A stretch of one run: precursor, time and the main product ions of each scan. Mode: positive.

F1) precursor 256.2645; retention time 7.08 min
Ion m/z,norm. int.
256.263,1000
195.173,78

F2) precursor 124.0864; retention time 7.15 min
Ion m/z,norm. int.
124.083,1000
124.034,130
123.944,80

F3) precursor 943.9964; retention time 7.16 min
Ion m/z,norm. int.
943.989,1000
838.231,91
711.063,138
618.972,99
587.551,104
195.098,135

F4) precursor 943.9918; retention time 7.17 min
Ion m/z,norm. int.
943.990,1000
923.073,88
799.450,81
689.399,54
606.972,200
532.041,150
501.338,112
480.932,131
468.190,150
310.860,142
284.895,296
182.977,127

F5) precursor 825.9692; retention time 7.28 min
Ion m/z,norm. int.
825.960,1000
713.953,108
581.937,141
561.936,133
449.903,148
339.903,299
321.936,106
319.915,126
315.885,146
265.896,111
241.005,123
218.920,161
194.004,178
185.950,123

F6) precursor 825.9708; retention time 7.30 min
Ion m/z,norm. int.
825.969,1000
713.955,98
687.367,106
584.943,122
583.904,160
581.946,171
528.388,125
357.899,149
334.977,130
321.933,120
254.967,103
246.965,141
245.903,95
244.882,149

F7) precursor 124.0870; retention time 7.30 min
Ion m/z,norm. int.
124.085,1000
124.036,108
123.089,114

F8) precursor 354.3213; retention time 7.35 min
Ion m/z,norm. int.
354.317,362
349.314,158
349.230,135
338.328,168
332.305,424
331.307,1000
314.288,125
313.297,204
295.197,109
294.259,201
258.227,151
222.052,214
131.093,220

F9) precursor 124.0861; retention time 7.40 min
Ion m/z,norm. int.
124.088,1000
92.465,46

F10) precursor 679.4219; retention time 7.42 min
Ion m/z,norm. int.
679.425,1000
677.433,63
676.418,23
603.364,28
597.207,22
547.331,52
520.619,18
500.277,48
477.143,23
349.021,39
196.861,65

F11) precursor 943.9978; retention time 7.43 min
Ion m/z,norm. int.
943.993,1000
780.401,71
763.381,157
719.353,135
675.355,178
613.018,160
454.307,89
365.020,102
349.278,172
233.181,200
221.149,172
168.067,105
145.088,191
87.045,160

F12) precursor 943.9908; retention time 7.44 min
Ion m/z,norm. int.
943.980,1000
770.747,91
629.064,89
553.254,79
539.902,82
469.757,89
319.207,77
269.097,112
261.185,145
254.838,84
253.073,100
230.138,115
145.084,145
87.051,124

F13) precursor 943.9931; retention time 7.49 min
Ion m/z,norm. int.
944.003,1000
940.845,93
927.115,63
908.797,55
885.406,38
644.034,71
615.966,52
587.570,193
395.180,104
337.217,60
256.885,125
203.127,199

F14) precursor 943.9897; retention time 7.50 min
Ion m/z,norm. int.
943.981,1000
771.003,224
696.861,167
688.845,95
681.001,41
538.491,143
442.106,150
261.163,201
87.039,255

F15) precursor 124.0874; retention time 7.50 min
Ion m/z,norm. int.
124.089,1000
96.799,34

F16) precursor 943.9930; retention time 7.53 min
Ion m/z,norm. int.
943.995,1000
885.263,94
522.818,108
465.238,162
407.920,209
350.936,147
336.921,234
237.094,65
202.016,65

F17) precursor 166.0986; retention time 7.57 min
Ion m/z,norm. int.
166.097,1000
124.091,251

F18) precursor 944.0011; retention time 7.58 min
Ion m/z,norm. int.
905.063,449
900.634,522
883.133,623
559.513,551
553.895,435
539.949,507
386.185,333
376.181,159
337.212,841
296.899,464
283.043,493
279.121,1000

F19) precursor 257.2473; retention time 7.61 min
Ion m/z,norm. int.
257.250,1000
211.139,42
201.181,71
185.150,21
181.165,78
173.149,26
158.081,59
125.095,57
117.093,38
103.076,142
101.058,76

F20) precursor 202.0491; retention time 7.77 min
Ion m/z,norm. int.
202.048,1000
162.902,139
103.617,52

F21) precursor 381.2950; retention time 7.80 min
Ion m/z,norm. int.
379.220,440
363.317,493
347.187,1000
338.337,893
321.269,760
267.177,667
265.109,613
140.070,533

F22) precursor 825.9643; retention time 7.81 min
Ion m/z,norm. int.
825.962,1000
694.938,218
693.944,218
583.934,135
581.928,153
405.909,199
381.323,190
364.228,138
355.908,129
299.934,230
266.885,172
248.912,187
228.907,150
185.955,163

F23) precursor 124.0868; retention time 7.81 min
Ion m/z,norm. int.
124.236,14
124.086,1000
124.032,97
123.041,57

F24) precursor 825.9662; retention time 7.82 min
Ion m/z,norm. int.
825.960,1000
823.045,132
822.009,132
693.919,297
469.943,150
469.908,132
451.902,156
420.764,150
383.183,177
315.904,156
255.931,180
248.889,147
245.882,171
177.986,129

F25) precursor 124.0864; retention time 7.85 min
Ion m/z,norm. int.
124.086,1000
124.034,197
123.231,52
123.119,25

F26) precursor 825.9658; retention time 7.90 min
Ion m/z,norm. int.
825.976,1000
693.981,147
693.951,125
693.906,132
581.931,129
486.970,243
469.918,213
357.914,246
319.206,154
304.838,184
263.909,121
252.926,121
245.903,338
222.153,173

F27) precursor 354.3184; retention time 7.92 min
Ion m/z,norm. int.
354.320,1000
332.296,341
331.303,832
329.282,118
314.306,213
313.291,207
293.139,121
271.140,129
264.929,136
231.127,207
227.102,105
164.066,115
113.130,139
99.061,139

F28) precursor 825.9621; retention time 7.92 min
Ion m/z,norm. int.
825.965,1000
822.001,141
786.042,147
693.990,135
582.888,199
581.140,138
469.921,386
435.961,153
431.818,160
431.677,196
327.960,184
254.940,196
247.935,160
247.890,156

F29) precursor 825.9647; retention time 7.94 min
Ion m/z,norm. int.
825.970,1000
823.027,105
693.932,89
581.929,113
478.956,97
467.003,91
266.878,102
265.908,124
263.853,185
247.886,113
246.906,183
245.891,126
140.063,137
106.963,156

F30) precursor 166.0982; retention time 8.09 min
Ion m/z,norm. int.
166.096,1000
148.081,177

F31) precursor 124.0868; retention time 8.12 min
Ion m/z,norm. int.
124.086,1000
124.034,111
124.004,57
123.092,63
123.074,52

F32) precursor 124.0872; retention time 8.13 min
Ion m/z,norm. int.
124.085,1000
95.083,71

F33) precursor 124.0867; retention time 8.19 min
Ion m/z,norm. int.
124.324,12
124.086,1000
124.039,102
123.093,61

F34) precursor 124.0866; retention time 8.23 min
Ion m/z,norm. int.
124.087,1000
124.067,110
124.038,102
123.089,77

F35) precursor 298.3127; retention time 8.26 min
Ion m/z,norm. int.
298.315,1000
283.158,136
239.237,184
112.842,71

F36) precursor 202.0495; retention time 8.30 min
Ion m/z,norm. int.
202.050,1000
87.028,263

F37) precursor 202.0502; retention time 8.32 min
Ion m/z,norm. int.
202.093,164
202.047,1000
201.073,82
200.973,122

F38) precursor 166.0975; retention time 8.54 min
Ion m/z,norm. int.
166.097,1000
124.084,129

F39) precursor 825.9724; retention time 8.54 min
Ion m/z,norm. int.
783.904,583
581.992,583
581.933,822
543.429,583
337.901,524
335.882,536
294.237,691
261.915,548
261.170,1000
258.964,785
245.875,536
241.987,572
215.978,607
179.128,583

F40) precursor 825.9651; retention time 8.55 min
Ion m/z,norm. int.
825.962,1000
597.958,107
467.922,92
438.003,112
433.936,158
330.206,96
314.909,92
304.819,94
289.934,83
264.880,86
247.893,94
244.846,96
131.033,107
87.044,96

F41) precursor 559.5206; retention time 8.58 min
Ion m/z,norm. int.
559.527,1000
557.352,167
514.161,56
440.193,130
394.221,179
301.211,136
226.950,102
222.894,56

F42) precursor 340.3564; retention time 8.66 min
Ion m/z,norm. int.
340.361,1000
338.348,72
327.245,18
322.317,55
321.315,50
307.271,44
298.317,55
295.191,25
244.838,36
228.121,39
181.143,39
175.151,18

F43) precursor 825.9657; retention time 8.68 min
Ion m/z,norm. int.
825.968,1000
823.535,151
760.848,146
693.896,143
659.151,108
583.932,148
581.940,202
469.919,154
449.837,132
369.751,124
298.935,143
254.911,151
251.896,121
166.001,113

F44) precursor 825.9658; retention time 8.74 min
Ion m/z,norm. int.
825.970,1000
823.016,125
789.991,119
713.951,138
693.931,125
661.467,116
647.931,132
583.929,135
580.132,135
546.645,113
428.914,109
378.887,154
286.800,135
245.886,354

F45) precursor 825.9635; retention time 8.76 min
Ion m/z,norm. int.
825.968,1000
693.929,223
449.855,165
415.106,189
335.904,128
252.941,131
248.001,119
233.045,146
215.814,116
215.022,116
203.127,165
191.904,186
178.869,195
165.109,122

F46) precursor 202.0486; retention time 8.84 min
Ion m/z,norm. int.
202.049,1000

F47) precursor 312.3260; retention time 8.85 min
Ion m/z,norm. int.
312.326,1000
310.331,54
293.237,25
270.282,98
253.098,67
184.075,45
97.103,98

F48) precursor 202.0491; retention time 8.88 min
Ion m/z,norm. int.
202.052,1000
161.094,56

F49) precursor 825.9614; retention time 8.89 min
Ion m/z,norm. int.
825.969,1000
822.045,208
821.528,173
695.944,351
657.968,186
615.990,156
461.850,264
378.894,177
348.988,182
339.912,160
245.888,593
242.855,273
233.178,234
163.069,199

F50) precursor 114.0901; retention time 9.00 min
Ion m/z,norm. int.
114.090,1000
114.032,233

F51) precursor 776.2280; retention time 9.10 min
Ion m/z,norm. int.
446.138,310
445.119,438
389.106,281
372.095,273
371.101,1000
355.073,777
300.083,306
299.063,686
298.086,240
297.087,583
286.015,240
273.202,248
267.994,273
159.134,273

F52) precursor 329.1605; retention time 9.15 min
Ion m/z,norm. int.
329.160,1000
327.150,129
313.275,133
308.839,200
273.180,224
270.271,365
245.881,82
230.956,63
217.161,129
101.060,227
90.973,153

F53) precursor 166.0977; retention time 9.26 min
Ion m/z,norm. int.
166.100,1000
125.067,26
124.087,123

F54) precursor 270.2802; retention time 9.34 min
Ion m/z,norm. int.
270.278,1000
245.127,59

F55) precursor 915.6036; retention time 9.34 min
Ion m/z,norm. int.
915.592,1000
912.669,159
674.369,212
673.372,187
645.352,457
552.502,128
405.137,139
328.293,131
327.271,159
300.256,142
291.204,142
254.129,136
253.063,156
250.135,131

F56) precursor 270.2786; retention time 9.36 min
Ion m/z,norm. int.
270.280,1000
270.161,79
270.058,61
269.132,107
269.096,61

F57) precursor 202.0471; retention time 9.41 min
Ion m/z,norm. int.
202.051,1000
181.046,41
178.952,163
159.972,235

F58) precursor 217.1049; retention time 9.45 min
Ion m/z,norm. int.
217.106,1000
159.976,162
119.051,122

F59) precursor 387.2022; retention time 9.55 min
Ion m/z,norm. int.
387.197,1000
385.274,356
385.209,285
339.338,171
287.144,39
283.151,174
124.081,57

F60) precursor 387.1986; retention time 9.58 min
Ion m/z,norm. int.
387.195,1000
385.233,292
385.176,231
384.959,167
373.229,149
371.235,158
342.210,125
341.216,112
340.355,79
328.933,97
190.893,70
161.968,119
101.060,176

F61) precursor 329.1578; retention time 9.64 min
Ion m/z,norm. int.
329.160,1000
284.813,154
282.271,157
271.226,143
271.157,135
265.137,103
208.030,128
207.121,121
176.988,234
139.076,209

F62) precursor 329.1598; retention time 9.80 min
Ion m/z,norm. int.
329.158,1000
286.994,99
270.275,50
262.837,111
259.169,120
225.153,175
205.190,117
166.099,181
151.103,184

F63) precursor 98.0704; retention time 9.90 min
Ion m/z,norm. int.
98.073,1000

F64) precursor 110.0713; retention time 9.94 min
Ion m/z,norm. int.
110.073,1000
106.017,211
100.013,175
97.010,315

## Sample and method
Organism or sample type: Staphylococcus aureus
Instrument: maXis
This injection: extract: ethyl acetate/methanol 50/50, SPE Oasis HLB; clinical group: atopic dermatitis; material: bacterial isolate extract
Dataset: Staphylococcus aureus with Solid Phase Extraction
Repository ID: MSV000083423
